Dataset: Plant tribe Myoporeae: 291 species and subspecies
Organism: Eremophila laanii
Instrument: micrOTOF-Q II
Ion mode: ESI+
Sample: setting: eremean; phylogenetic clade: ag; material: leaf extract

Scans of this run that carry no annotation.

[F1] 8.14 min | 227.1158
INTENSE at m/z 83.0490.
MODERATE at m/z 101.0607; 129.0546.
FAINT at m/z 84.0545; 130.0632; 136.0963.

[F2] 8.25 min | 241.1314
INTENSE at m/z 83.0491; 125.0604; 143.0707.
MODERATE at m/z 97.0656.
FAINT at m/z 81.0687; 125.1034; 144.0690.

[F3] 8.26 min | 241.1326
INTENSE at m/z 83.0492; 97.0635; 143.0691.
MODERATE at m/z 125.0621.
FAINT at m/z 79.0540; 81.0673; 84.0546; 101.0592; 123.1023; 144.0745.

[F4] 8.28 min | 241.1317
INTENSE at m/z 83.0493; 143.0717.
MODERATE at m/z 97.0667; 125.0644.
FAINT at m/z 79.0527; 81.0693; 84.0535; 98.0669; 101.0595; 126.0733; 144.0797.

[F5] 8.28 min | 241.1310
INTENSE at m/z 83.0490; 143.0700.
MODERATE at m/z 84.0498; 97.0632; 125.0598; 144.0806.
FAINT at m/z 79.0505; 81.0688.

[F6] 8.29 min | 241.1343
INTENSE at m/z 83.0494; 97.0643; 143.0710.
MODERATE at m/z 125.0590.
FAINT at m/z 81.0711; 98.0669; 126.0575; 144.0754; 165.0621.

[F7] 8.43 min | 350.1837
INTENSE at m/z 83.0497.
MODERATE at m/z 84.0518; 181.1338.
FAINT at m/z 81.0687; 205.1398; 216.1274; 232.1348; 234.1266; 243.0335.

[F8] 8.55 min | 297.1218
INTENSE at m/z 83.0491.
MODERATE at m/z 84.0496; 121.0287; 181.0493.
FAINT at m/z 139.0408; 199.0554; 263.1562.

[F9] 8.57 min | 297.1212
INTENSE at m/z 83.0487; 121.0277.
MODERATE at m/z 139.0372; 181.0487; 199.0587.
FAINT at m/z 65.0374; 84.0541; 93.0356; 93.0818; 101.0576; 111.0405; 153.0517; 171.1171; 200.0610.

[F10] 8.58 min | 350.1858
INTENSE at m/z 83.0491; 234.1108.
MODERATE at m/z 86.0588; 147.0790; 204.1338; 232.1293; 252.1215.
FAINT at m/z 65.0519; 84.0483; 98.0593; 119.0847; 121.0652; 122.0621; 124.0767; 129.0715; 145.0645; 149.0928; 163.1045; 164.1098; 173.0601; 185.1171; 192.0993; 201.1266; 202.1225; 205.1477; 206.1199; 211.1124; 216.0951; 229.1367; 230.1252; 233.1362; 235.1168; 250.1404; 253.1261; 258.1138; 332.1924.

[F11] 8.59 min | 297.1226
INTENSE at m/z 83.0492.
MODERATE at m/z 121.0290; 139.0389; 181.0511; 199.0590.
FAINT at m/z 84.0525; 93.0339; 97.0573; 101.0621; 107.0847; 111.0484; 111.1039; 121.1064; 122.0330; 133.0663; 140.0595; 151.0893; 153.0585; 163.0400; 177.0582; 200.0668; 201.1928.

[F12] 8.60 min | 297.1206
INTENSE at m/z 83.0487.
MODERATE at m/z 121.0288; 139.0393; 181.0487; 199.0605.
FAINT at m/z 65.0370; 84.0520; 93.0331; 101.0694; 105.0691; 111.0529; 122.0276; 140.0471; 145.0204; 153.0539; 160.1266; 163.0374; 182.0469.

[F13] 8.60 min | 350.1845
INTENSE at m/z 83.0486; 234.1142.
MODERATE at m/z 98.0601; 119.0837; 147.0795; 164.1078; 204.1394; 206.1189; 232.1339; 252.1234.
FAINT at m/z 84.0525; 86.0594; 121.0712; 124.0761; 145.0654; 145.1032; 148.0768; 149.1040; 150.0546; 163.1181; 164.0714; 168.0603; 173.0623; 192.0984; 201.1418; 216.0997; 230.1153; 231.1225; 233.1423; 235.1141; 250.1581; 253.1207; 253.1965; 258.1136; 276.1182; 332.1762.

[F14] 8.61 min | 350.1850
INTENSE at m/z 83.0489; 234.1117.
MODERATE at m/z 164.1067; 232.1344; 252.1281.
FAINT at m/z 84.0521; 86.0625; 98.0606; 119.0821; 121.0642; 124.0762; 145.0641; 145.0979; 147.0793; 148.0756; 149.0958; 152.0732; 163.1126; 164.0720; 183.1193; 192.1090; 204.1359; 206.1186; 216.1072; 229.1190; 230.1201; 231.1207; 233.1285; 235.1264; 248.1250; 250.1385; 251.1743; 253.1278; 258.1143; 276.1465; 314.1697.

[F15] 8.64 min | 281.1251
INTENSE at m/z 83.0488.
MODERATE at m/z 84.0537; 105.0360; 123.0421.
FAINT at m/z 93.0690; 95.0173; 95.0486; 98.0645; 105.0722; 123.0907; 137.0598; 139.0753; 141.0693; 157.1107; 165.0541; 182.1629; 203.1831.

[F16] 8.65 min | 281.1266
INTENSE at m/z 83.0488; 105.0333.
MODERATE at m/z 95.0499; 123.0429.
FAINT at m/z 67.0566; 69.0679; 77.0380; 79.0569; 81.0368; 81.0683; 84.0518; 93.0713; 95.0135; 96.0527; 106.0368; 109.0651; 123.1195; 125.0772; 135.0796; 137.0596; 139.0680; 146.0612; 147.0388; 163.0676; 165.0537; 166.0567; 183.0682; 184.0645; 217.1207; 221.1056; 263.1331.

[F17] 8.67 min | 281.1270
INTENSE at m/z 83.0491; 105.0329; 123.0437.
MODERATE at m/z 95.0482; 137.0595; 165.0549.
FAINT at m/z 77.0423; 79.0537; 84.0531; 93.0694; 106.0368; 109.0649; 119.0900; 121.0628; 124.0492; 138.0680; 161.1001; 175.1172; 183.0668; 184.0648; 221.1167.

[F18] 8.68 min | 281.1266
INTENSE at m/z 83.0488; 105.0331.
MODERATE at m/z 123.0433; 137.0590; 165.0554.
FAINT at m/z 67.0552; 77.0381; 79.0566; 84.0518; 95.0497; 106.0381; 109.0641; 117.0687; 121.0641; 124.0511; 145.0633; 163.0747; 166.0573; 183.0646; 221.1213.

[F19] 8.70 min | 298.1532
INTENSE at m/z 83.0490.
MODERATE at m/z 121.0291; 139.0375; 181.0528; 199.0602.
FAINT at m/z 65.0373; 84.0528; 93.0325; 95.0592; 101.0588; 111.0446; 122.0268; 136.9902; 151.0844; 153.0557; 163.0325; 200.0654.

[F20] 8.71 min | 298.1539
INTENSE at m/z 83.0483.
MODERATE at m/z 121.0284; 181.0500; 199.0622.
FAINT at m/z 65.0368; 84.0525; 93.0318; 101.0632; 137.0593; 139.0384; 163.0388; 182.0524; 196.1593.

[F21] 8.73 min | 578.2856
INTENSE at m/z 183.0645; 281.1385.
MODERATE at m/z 221.1153; 263.1254; 282.1418.
FAINT at m/z 83.0485; 105.0320; 163.0771; 165.0523; 181.0850; 184.0697; 222.1229; 264.1282; 283.1450; 298.1673; 300.1145.

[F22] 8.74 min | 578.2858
INTENSE at m/z 183.0646; 281.1382.
MODERATE at m/z 221.1159; 263.1274; 282.1403.
FAINT at m/z 83.0495; 105.0330; 163.0729; 165.0565; 181.0862; 184.0697; 222.1175; 264.1280; 283.1483.

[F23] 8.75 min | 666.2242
INTENSE at m/z 161.0602; 291.1036; 323.1275.
MODERATE at m/z 137.0611; 292.1040; 324.1324; 383.1498.
FAINT at m/z 149.1289; 163.0735; 199.0844; 200.0795; 222.1220; 296.1963; 325.1323; 331.0838; 343.1436; 384.2018; 446.1407.

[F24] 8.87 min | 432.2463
INTENSE at m/z 235.1676.
MODERATE at m/z 83.0845; 139.0757; 153.0905; 165.0921; 167.1072; 179.1087; 180.1054; 217.1596; 236.1696; 253.1856.
FAINT at m/z 93.0672; 98.0818; 99.0417; 107.0842; 121.1007; 125.0632; 133.1183; 137.1377; 145.0607; 151.0729; 179.1691; 218.1627; 236.2428; 247.1927; 254.1898.

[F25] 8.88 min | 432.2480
INTENSE at m/z 153.0935; 179.1055; 235.1683.
MODERATE at m/z 133.0973; 137.1314; 139.0739; 165.0928; 167.1026; 217.1600; 236.1756; 253.1774.
FAINT at m/z 83.0845; 99.0444; 107.0863; 125.1030; 135.1169; 138.1341; 149.1311; 161.0969; 180.1068; 189.1623; 199.1506; 254.2069; 417.8218.

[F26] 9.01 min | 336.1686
INTENSE at m/z 83.0488; 190.1207; 192.1014; 238.1073.
FAINT at m/z 84.0537; 110.0716; 121.1300; 124.0852; 149.0622; 150.0884; 152.0692; 168.0807; 174.0915; 180.0673; 188.1158; 193.1019; 196.0984; 216.1003; 220.0947; 234.1145; 236.1336; 237.0712; 239.1078; 272.1671.

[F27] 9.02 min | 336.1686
INTENSE at m/z 83.0496; 190.1226; 192.1001; 238.1055.
MODERATE at m/z 216.1025; 236.1258; 239.1202.
FAINT at m/z 81.0706; 84.0491; 138.0441; 145.0989; 150.0910; 151.1053; 154.0439; 163.1083; 174.0929; 174.1214; 188.1056; 193.1116; 216.1444; 218.1117; 220.1055; 254.1565; 262.1035; 272.1665; 318.1777.

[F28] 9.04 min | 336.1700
INTENSE at m/z 83.0484; 190.1228; 192.1026; 238.1081.
MODERATE at m/z 84.0502; 216.1010; 220.0959; 236.1267.
FAINT at m/z 81.0733; 136.0871; 150.0888; 163.1170; 168.0583; 174.0908; 176.0987; 181.0599; 183.1279; 188.1048; 191.1248; 193.1098; 196.0937; 202.0838; 212.1493; 217.1037; 237.1250; 239.1256; 244.1014; 262.1067; 272.1650.

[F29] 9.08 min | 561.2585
INTENSE at m/z 83.0485; 263.1285.
MODERATE at m/z 181.0900; 281.1401.
FAINT at m/z 84.0759; 163.1095; 237.1500; 245.1054; 264.1313.

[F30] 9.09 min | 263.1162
INTENSE at m/z 83.0490.
MODERATE at m/z 95.0124; 147.0826.
FAINT at m/z 83.0872; 85.0349; 91.0531; 97.0343; 105.0716; 107.0853; 108.0828; 111.0448; 115.0473; 119.0867; 120.0899; 121.0618; 123.0788; 129.0635; 133.0644; 135.0480; 135.0821; 145.0961; 156.0962; 159.0905; 161.0552; 161.0968; 171.1206; 173.0573; 193.1320; 199.1049; 199.1781; 227.1152.
